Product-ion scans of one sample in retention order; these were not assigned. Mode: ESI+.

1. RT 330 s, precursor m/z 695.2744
165.0888=4, 184.0699=7, 195.1099=5, 253.1553=17, 254.1589=6, 291.1119=4, 337.1001=8, 351.2177=4, 371.2083=8, 379.2007=6, 381.1759=4, 381.2186=5, 383.1915=4, 455.1982=8, 515.2188=10, 575.2369=21, 576.2386=6, 635.2534=44, 636.2553=14, 637.2632=8, 693.3497=6, 695.2740=100

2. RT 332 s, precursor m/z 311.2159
81.0682=8, 91.0532=8, 93.0676=12, 105.0311=50, 109.1004=7, 121.0618=7, 121.0999=6, 123.0794=8, 134.0950=11, 147.0367=6, 149.0565=100, 151.1066=5, 161.1307=7, 165.1245=6, 178.9990=6, 186.2181=8, 197.0079=5, 203.1034=7, 215.0191=6, 247.1269=6, 285.0598=5, 309.1939=12

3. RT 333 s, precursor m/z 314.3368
105.0311=40, 106.0337=2, 107.0826=2, 133.0975=1, 137.0922=1, 149.0569=100, 150.0605=10, 174.1812=2, 186.2177=3, 215.0181=1, 314.3350=31

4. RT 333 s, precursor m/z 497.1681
109.0620=5, 133.1007=5, 149.0962=4, 161.1352=5, 163.0750=4, 165.0856=6, 167.1034=5, 181.0776=4, 195.0964=5, 209.1539=4, 215.0200=7, 233.0748=15, 261.1059=24, 381.0888=18, 382.0895=4, 495.2587=8, 495.3256=5, 497.1685=100

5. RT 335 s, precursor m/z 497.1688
95.0835=5, 105.0325=3, 111.0770=3, 123.0785=4, 129.0499=6, 149.0565=5, 153.0858=3, 163.0757=3, 178.9917=3, 233.0751=6, 261.1037=13, 262.1144=4, 277.0639=12, 285.0607=4, 381.0816=3, 495.2547=7, 497.1689=100

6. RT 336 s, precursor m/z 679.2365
184.0708=3, 227.1239=3, 307.0867=2, 337.0244=2, 337.0980=66, 338.1010=15, 339.1002=2, 363.1378=3, 363.1713=7, 363.2101=3, 365.0544=3, 365.1295=100, 366.0739=2, 366.1312=24, 367.1366=4, 367.1992=4, 383.1667=2, 385.1852=3, 397.2109=2, 677.2872=3, 677.3653=4, 677.4315=3

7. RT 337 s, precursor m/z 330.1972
95.0449=1, 105.0304=30, 107.0825=2, 137.0923=2, 149.0070=2, 149.0565=100, 150.0592=8, 157.0920=1, 227.0511=2, 245.0671=3, 285.0613=2, 330.1986=12

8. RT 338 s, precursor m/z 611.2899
125.0932=2, 157.0847=1, 189.1090=2, 197.0763=4, 211.0897=7, 213.1073=3, 227.1247=4, 228.1243=1, 267.1488=1, 337.0965=3, 365.1323=2, 402.2091=2, 415.2207=2, 423.1882=16, 424.1933=4, 425.2010=1, 437.2057=10, 438.2085=3, 441.1800=1, 609.2752=2, 609.3149=3, 611.2902=100

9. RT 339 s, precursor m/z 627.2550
213.1089=21, 227.1237=34, 231.0517=5, 245.0656=11, 249.0594=7, 263.0765=21, 287.0750=5, 301.0903=7, 337.0973=8, 401.1438=9, 439.1543=39, 440.1576=10, 453.1684=20, 454.1843=5, 457.1635=37, 458.1667=9, 471.1824=11, 624.0218=46, 625.0230=7, 625.2304=5, 625.3195=8, 627.2568=100

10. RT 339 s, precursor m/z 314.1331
95.0461=2, 95.0831=1, 105.0310=36, 106.0334=4, 107.0844=1, 109.0965=2, 111.0790=1, 125.0957=1, 147.1132=1, 149.0567=100, 150.0612=11, 189.0390=2, 197.0104=1, 213.0394=2, 215.0188=2, 227.0549=2, 231.0500=3, 233.1007=1, 245.0667=4, 249.0585=2, 251.1111=1, 263.0759=3

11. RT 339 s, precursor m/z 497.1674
105.0306=2, 111.0787=1, 147.1139=1, 149.0572=2, 157.0837=1, 183.0991=1, 215.0202=1, 233.0746=26, 234.0792=4, 251.1234=1, 261.1076=2, 285.0570=1, 305.0929=3, 306.0989=1, 375.1334=1, 381.0200=1, 381.0868=24, 382.0885=6, 383.0852=1, 494.2617=1, 495.2436=1, 497.1681=100

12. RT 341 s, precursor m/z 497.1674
129.0501=1, 133.1000=1, 149.0563=1, 157.0797=1, 163.0741=1, 205.1169=1, 233.0744=37, 234.0773=5, 235.0769=1, 261.1034=2, 277.0625=4, 278.0654=1, 285.0623=1, 305.0912=1, 381.0211=1, 381.0869=35, 382.0902=8, 383.0886=1, 494.3040=1, 495.2725=1, 497.1675=100

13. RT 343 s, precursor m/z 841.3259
169.0975=1, 221.1275=2, 279.1693=5, 280.1749=1, 339.1896=6, 340.1925=3, 399.2094=2, 481.2070=2, 541.2273=1, 601.2478=3, 602.2589=1, 613.2781=1, 661.2689=6, 662.2721=2, 721.2889=10, 722.2919=6, 723.2938=1, 781.3071=31, 782.3090=13, 783.3098=4, 784.3162=1, 841.3278=100

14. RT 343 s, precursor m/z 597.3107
123.0796=2, 125.0923=4, 153.0857=2, 171.1003=2, 183.0947=2, 189.1057=3, 211.0900=6, 227.1234=5, 245.1387=2, 337.0968=1, 371.1908=1, 387.2318=2, 397.2154=1, 407.0477=2, 409.2137=23, 410.2176=4, 413.2067=2, 437.2058=8, 438.2097=3, 594.3309=2, 595.3308=14, 597.3105=100

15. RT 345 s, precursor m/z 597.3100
125.0939=6, 163.0711=3, 189.1076=5, 190.1119=2, 211.0843=4, 213.1026=2, 227.1244=7, 263.0778=2, 319.1364=3, 337.1003=4, 367.1779=2, 387.2261=4, 401.1926=2, 407.0418=3, 409.2115=26, 410.2090=4, 437.2032=7, 438.2122=2, 439.2298=2, 594.3149=2, 595.3311=25, 597.3127=100

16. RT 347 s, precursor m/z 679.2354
107.0822=2, 167.1108=2, 184.0705=5, 267.1154=2, 281.1293=3, 301.0870=2, 337.0981=47, 337.1946=2, 338.1022=11, 339.1073=2, 363.1716=3, 363.1995=2, 365.1273=100, 366.1316=22, 367.1274=4, 367.1729=3, 391.0817=3, 437.1810=25, 438.1887=16, 439.1895=4, 493.2352=3, 677.3648=3

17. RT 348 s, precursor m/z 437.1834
95.0873=1, 119.0848=2, 120.0864=2, 263.0722=1, 303.1114=4, 389.0766=1, 435.2636=17, 437.1851=100

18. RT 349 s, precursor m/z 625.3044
211.0903=3, 227.1238=2, 331.9493=1, 393.9623=3, 413.9695=1, 415.9639=2, 437.2052=9, 438.2068=2, 455.9777=2, 475.9825=2, 477.9774=4, 539.9930=10, 540.9951=2, 558.0023=4, 622.0143=100, 623.0172=26, 625.3047=33

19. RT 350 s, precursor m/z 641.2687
125.0936=3, 189.1089=4, 227.1234=55, 228.1272=9, 245.0640=10, 263.0754=23, 301.0922=10, 319.0998=4, 324.1374=3, 337.0971=9, 338.0991=4, 397.1466=3, 415.1541=11, 416.1601=3, 453.1692=71, 454.1745=16, 455.1685=4, 471.1789=42, 472.1831=9, 473.1833=3, 639.3187=3, 641.2692=100

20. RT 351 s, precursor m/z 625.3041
331.9488=2, 351.9519=1, 393.9617=3, 413.9689=1, 415.9629=1, 437.2054=2, 455.9777=2, 475.9843=3, 477.9773=5, 539.9932=12, 540.9946=2, 558.0035=3, 622.0139=100, 623.0170=26, 625.3045=8

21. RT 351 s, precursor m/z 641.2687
95.0818=8, 189.1101=9, 227.1231=77, 228.1270=8, 245.0660=16, 263.0760=31, 301.0874=9, 335.2134=12, 337.0988=11, 397.1349=7, 415.1566=16, 453.1700=61, 453.2294=8, 454.1766=27, 455.1715=9, 471.1819=39, 472.1865=17, 473.1820=7, 638.3233=8, 639.3253=12, 639.3582=12, 641.2699=100

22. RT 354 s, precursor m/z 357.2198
83.0823=30, 95.0827=27, 105.0313=100, 105.0665=12, 107.0823=13, 109.0976=12, 111.0787=10, 121.0253=90, 121.0990=24, 133.0995=25, 135.1143=27, 145.0982=10, 147.1133=23, 149.1305=10, 159.1161=11, 161.1298=19, 163.0723=95, 163.1437=12, 177.1259=11, 179.0658=50, 189.1590=11, 215.1744=16

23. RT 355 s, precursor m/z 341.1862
105.0307=100, 106.0348=9, 148.1136=4, 149.0547=6, 163.0719=97, 215.0185=5, 245.0667=6, 247.0752=5, 285.1191=8, 341.1848=34

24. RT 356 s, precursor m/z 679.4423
107.0826=1, 163.1056=1, 184.0708=2, 227.1212=1, 321.1077=1, 335.2110=2, 337.0974=34, 338.1009=6, 363.1130=9, 363.1770=1, 363.2081=2, 364.1158=2, 365.1287=53, 365.1895=2, 365.2242=5, 366.1303=14, 367.1338=2, 367.2021=2, 381.1220=2, 391.0761=1, 677.3642=4, 679.4437=100

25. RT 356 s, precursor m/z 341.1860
95.0462=5, 95.0800=5, 105.0315=100, 106.0334=7, 149.0088=5, 149.0546=9, 163.0725=93, 164.0757=7, 165.0878=6, 197.0080=7, 215.0180=6, 229.0736=5, 245.0700=5, 317.1504=5, 341.1850=17

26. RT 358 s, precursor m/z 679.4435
125.0907=2, 163.0723=2, 227.1202=2, 249.1409=2, 335.2122=3, 337.0981=55, 338.0997=11, 339.1026=2, 363.1149=6, 364.1159=2, 365.0410=1, 365.1286=100, 365.1818=4, 365.2229=9, 366.1313=24, 366.1834=1, 367.1366=4, 367.2022=5, 491.2098=1, 677.3014=2, 677.3734=2, 679.4429=68

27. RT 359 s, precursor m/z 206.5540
56.9624=3, 77.0359=13, 95.0472=25, 105.0315=100, 106.0350=8, 117.0001=8, 147.9800=3, 150.9812=14, 160.9879=22, 168.9916=7, 178.9977=34, 179.1022=4, 180.0022=4, 184.0031=4, 197.0085=82, 198.0134=7, 202.0136=3

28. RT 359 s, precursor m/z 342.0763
77.0373=3, 95.0471=5, 105.0312=100, 106.0345=8, 149.0570=65, 150.0598=7, 150.9813=20, 151.9851=2, 163.0725=8, 168.9916=8, 176.9980=4, 194.9713=6, 195.0067=13, 212.9813=17, 220.9866=4, 230.9923=6, 238.9961=22, 239.9965=2, 257.0078=4, 265.0104=7, 283.0216=26, 284.0256=4

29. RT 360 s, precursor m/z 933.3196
451.0275=2, 469.0375=8, 470.0422=2, 619.2112=100, 620.2147=35, 621.2130=11, 622.2137=2, 623.2070=1, 637.2208=11, 638.2233=4, 639.2220=1

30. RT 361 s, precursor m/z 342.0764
77.0363=4, 95.0465=5, 105.0314=100, 106.0349=6, 149.0573=64, 150.0604=7, 150.9818=23, 163.0723=6, 168.9916=10, 176.9967=4, 194.9702=5, 195.0073=13, 212.9812=17, 213.9842=2, 220.9853=3, 230.9913=8, 238.9958=19, 239.9996=3, 257.0065=3, 265.0088=5, 283.0215=24, 284.0256=3

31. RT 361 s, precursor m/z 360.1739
95.0827=4, 97.0984=12, 105.0325=30, 121.0238=5, 125.0942=8, 127.1092=10, 133.0991=5, 149.0568=100, 150.0625=8, 163.0735=13, 179.0681=6, 201.1458=39, 202.1527=7, 217.1390=12, 343.2414=10

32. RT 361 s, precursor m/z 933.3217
451.0288=2, 469.0375=8, 470.0407=2, 619.2118=100, 620.2148=35, 621.2142=10, 622.2149=2, 623.2083=1, 637.2215=11, 638.2247=4, 639.2224=1, 660.2370=1

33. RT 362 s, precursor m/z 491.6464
105.0312=40, 106.0346=3, 149.0571=60, 150.0605=6, 160.9881=2, 178.9986=4, 197.0092=7, 215.0191=10, 267.0494=6, 273.0732=2, 285.0598=9, 334.0906=100, 335.0936=12, 336.0886=2, 345.0585=4, 371.0732=12, 372.0778=2, 389.0830=9, 390.0864=2, 475.0972=28, 476.1004=8, 477.1018=2

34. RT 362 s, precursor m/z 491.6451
105.0310=40, 106.0341=3, 149.0568=61, 150.0602=7, 160.9885=2, 178.9985=4, 197.0087=7, 215.0186=10, 267.0490=6, 273.0717=3, 285.0590=8, 334.0901=100, 335.0931=12, 336.0875=2, 345.0574=3, 371.0730=13, 372.0765=3, 389.0826=9, 390.0858=2, 475.0962=29, 476.0996=8, 477.0994=2

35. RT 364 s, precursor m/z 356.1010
77.0362=1, 95.0463=3, 105.0306=49, 106.0336=2, 149.0566=100, 150.0592=3, 160.9867=2, 163.0240=2, 178.9985=7, 197.0082=9, 215.0186=12, 233.0284=1, 267.0483=3, 285.0587=4, 311.0748=6

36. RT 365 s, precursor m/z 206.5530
77.0362=13, 95.0468=23, 105.0316=100, 106.0333=7, 116.9975=6, 126.9807=3, 150.9818=11, 160.9877=19, 165.9925=4, 168.9922=5, 178.9986=55, 180.0015=4, 197.0081=72, 198.0135=7

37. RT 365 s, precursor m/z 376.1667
105.0305=22, 106.0346=2, 149.0565=100, 150.0602=10

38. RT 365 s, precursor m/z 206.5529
77.0153=3, 77.0361=17, 95.0465=21, 96.0484=3, 105.0312=100, 106.0352=10, 116.9977=6, 150.9803=8, 160.9883=16, 168.9913=5, 178.9979=37, 197.0076=70, 200.9970=3, 202.0046=3

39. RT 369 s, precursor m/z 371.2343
79.0504=8, 83.0836=22, 97.0982=42, 105.0307=30, 107.0823=19, 109.0989=19, 125.0928=75, 127.1070=17, 149.0559=100, 171.1000=21, 189.0355=11, 189.1091=31, 209.0428=13, 215.0189=13, 227.0535=24, 227.1227=9, 245.0666=56, 263.0710=36, 285.0556=13, 301.0913=16, 319.0994=20, 371.2344=28

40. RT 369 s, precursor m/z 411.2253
105.0322=6, 149.0568=12, 211.0887=5, 215.0188=7, 409.2479=4, 411.2259=100

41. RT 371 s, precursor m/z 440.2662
105.0297=11, 149.0566=17, 152.9909=6, 155.0066=6, 160.9873=4, 178.9963=5, 180.9859=9, 197.0083=5, 215.0192=10, 216.0617=5, 225.2175=7, 268.2576=14, 271.0667=4, 282.0747=5, 285.0527=5, 299.2510=100, 300.2546=13, 321.1223=4, 334.0923=7, 389.0769=4, 399.0643=7, 417.0848=4

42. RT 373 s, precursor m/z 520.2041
99.0422=3, 105.0306=11, 106.0330=2, 124.9965=1, 149.0563=100, 150.0595=9, 163.0710=2, 184.0697=20, 193.0812=8, 194.0857=2, 227.1274=1, 271.0681=1, 285.0571=1, 293.0944=1, 305.0942=1, 333.0872=2, 337.1173=5, 403.1234=1, 517.2421=1, 517.2983=3, 518.3027=2

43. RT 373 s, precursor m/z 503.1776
99.0409=3, 105.0309=16, 106.0345=1, 121.0239=1, 149.0564=100, 150.0596=12, 163.0731=1, 189.1057=1, 193.0809=5, 267.0523=1, 282.0779=6, 283.0223=1, 283.0811=1, 285.0584=3, 337.1190=1, 338.1202=1, 405.0733=1, 475.0971=1, 493.0964=1, 501.2679=2, 501.3075=2

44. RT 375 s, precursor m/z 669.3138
227.1229=3, 233.0748=6, 337.0965=100, 338.0992=18, 339.0980=4, 353.0850=6, 353.1492=4, 353.1945=7, 355.2059=9, 356.2079=3, 369.1856=2, 371.2004=10, 372.2076=3, 373.1719=2, 373.2168=48, 374.2195=10, 391.2256=15, 392.2324=3, 407.0416=3, 667.3069=2, 667.3567=4, 669.3137=11

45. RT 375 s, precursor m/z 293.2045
81.0318=6, 95.0460=17, 95.0814=7, 105.0331=12, 119.0783=5, 121.0620=7, 123.1135=8, 131.0816=8, 135.0776=6, 145.0999=5, 149.0532=5, 151.1084=100, 152.1083=5, 165.1247=7, 177.1255=5, 178.9985=8, 197.0083=17, 215.0150=20, 223.1242=5, 293.2043=87

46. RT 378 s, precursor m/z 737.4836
184.0696=4, 227.1232=3, 245.0640=3, 337.0943=8, 365.1277=6, 395.1044=3, 407.1640=3, 421.2232=3, 423.2236=5, 423.2661=3, 468.1893=3, 674.2773=5, 734.2937=7, 734.3694=4, 735.2903=3, 735.4038=8, 737.4792=100

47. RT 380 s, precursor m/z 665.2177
337.0965=60, 338.0995=11, 339.1020=2, 351.0284=1, 351.1117=100, 352.1151=22, 353.1198=4

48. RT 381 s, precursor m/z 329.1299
77.0386=1, 81.0650=1, 91.0509=2, 95.0813=1, 98.9847=1, 105.0305=29, 106.0384=1, 119.0462=44, 120.0497=5, 149.0564=100, 150.0594=9, 163.0715=77, 164.0748=5, 197.0100=1

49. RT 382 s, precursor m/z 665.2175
335.1151=2, 337.0966=80, 338.1000=15, 339.1013=1, 351.1118=100, 352.1148=19, 353.1177=2

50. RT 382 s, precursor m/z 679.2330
337.0960=15, 338.1009=3, 351.1118=100, 352.1144=20, 353.1189=2, 365.1269=30, 366.1291=7, 367.1328=1, 677.3370=1

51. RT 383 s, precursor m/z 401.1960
105.0295=26, 119.0445=7, 149.0551=35, 150.0595=7, 163.0710=5, 197.0054=17, 215.0164=13, 285.0550=9, 289.0733=11, 311.1794=8, 345.1365=30, 346.1410=7, 347.2017=5, 371.0725=5, 399.2991=5, 401.1958=100

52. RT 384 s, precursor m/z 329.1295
91.0515=3, 105.0304=36, 105.0675=1, 106.0348=3, 107.0827=2, 119.0464=27, 120.0492=4, 128.1040=2, 149.0564=100, 150.0603=3, 156.1360=4, 163.0713=37, 164.0769=3, 178.9985=1, 197.0058=2, 217.0705=2, 311.1870=2

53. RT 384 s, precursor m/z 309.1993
81.0311=2, 81.0684=3, 95.0464=3, 95.0821=3, 105.0311=3, 107.0830=3, 109.0262=2, 119.0820=3, 123.0414=12, 133.0998=2, 147.0783=2, 149.0921=3, 159.1147=2, 179.1028=7, 179.1365=2, 181.1125=2, 193.1177=100, 194.1204=12, 215.0203=3, 245.0662=2

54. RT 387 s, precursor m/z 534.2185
105.0303=10, 113.0569=3, 149.0560=100, 150.0599=11, 193.0814=9, 194.0840=1, 278.0742=2, 307.1097=2, 347.0997=2, 351.1346=3, 417.1403=1

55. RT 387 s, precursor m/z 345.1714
95.0831=5, 105.0304=100, 106.0336=4, 107.0824=3, 149.0554=5, 163.0713=77, 164.0757=5, 197.0097=5, 215.0173=5, 233.0491=17, 289.1101=53, 290.1149=5, 345.1718=88

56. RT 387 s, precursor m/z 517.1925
105.0305=11, 113.0557=3, 149.0563=100, 150.0597=11, 151.0625=1, 193.0818=5, 233.0736=1, 351.1373=1

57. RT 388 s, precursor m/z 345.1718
77.0357=4, 95.0817=3, 105.0306=100, 106.0339=7, 149.0552=3, 163.0714=62, 164.0758=6, 197.0094=3, 209.0679=3, 215.0195=6, 215.0410=6, 233.0496=14, 289.1113=36, 345.1714=71

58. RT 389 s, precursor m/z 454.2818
125.0940=5, 141.0868=4, 149.0537=7, 153.0863=4, 155.0087=7, 163.0724=3, 180.9861=7, 239.2293=6, 282.2752=16, 283.2746=5, 313.2664=100, 314.2696=22, 315.2775=3, 345.1883=3, 451.2171=18, 452.2181=10

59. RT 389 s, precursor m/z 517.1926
104.1034=3, 105.0148=2, 105.0311=12, 106.0350=2, 113.0528=2, 149.0561=100, 150.0599=10, 161.1302=3, 193.0848=5, 233.0722=5, 311.1834=2, 345.1783=2, 459.2356=10, 460.2348=2, 515.2472=2, 515.2922=3

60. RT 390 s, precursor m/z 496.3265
86.0934=6, 104.1039=24, 105.1079=2, 124.9963=6, 184.0692=100, 185.0719=6, 186.0731=1, 258.1040=3, 313.2661=4, 314.2700=1, 478.3161=4, 479.3199=1, 496.3259=20

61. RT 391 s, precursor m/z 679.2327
184.0686=2, 227.1192=2, 337.0968=52, 338.1000=10, 339.1030=2, 363.2033=3, 365.1261=100, 365.1947=1, 366.1288=19, 367.1305=3, 391.0775=1, 677.3448=2, 677.3887=2

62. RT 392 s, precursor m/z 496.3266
86.0935=6, 104.1039=22, 105.1079=1, 124.9966=6, 184.0691=100, 185.0721=6, 258.1029=3, 313.2660=6, 478.3160=4, 479.3204=1, 496.3264=17

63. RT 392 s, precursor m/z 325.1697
98.9814=27, 105.0318=6, 107.0834=3, 109.0018=3, 110.9805=17, 136.9963=22, 138.9757=45, 149.0520=3, 155.0065=2, 156.9856=100, 174.9970=3, 179.0002=3, 197.0103=4, 215.0179=6, 285.0620=2

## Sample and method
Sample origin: Homo sapiens
Instrument: maXis
Preparation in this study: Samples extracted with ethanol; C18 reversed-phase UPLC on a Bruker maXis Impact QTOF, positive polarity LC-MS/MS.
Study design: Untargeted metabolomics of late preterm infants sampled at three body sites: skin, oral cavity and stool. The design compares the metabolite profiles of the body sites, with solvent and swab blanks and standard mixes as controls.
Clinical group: healthy late preterm infant
Material: feces
Method: C18 RP-UPLC maXis Impact positive mode
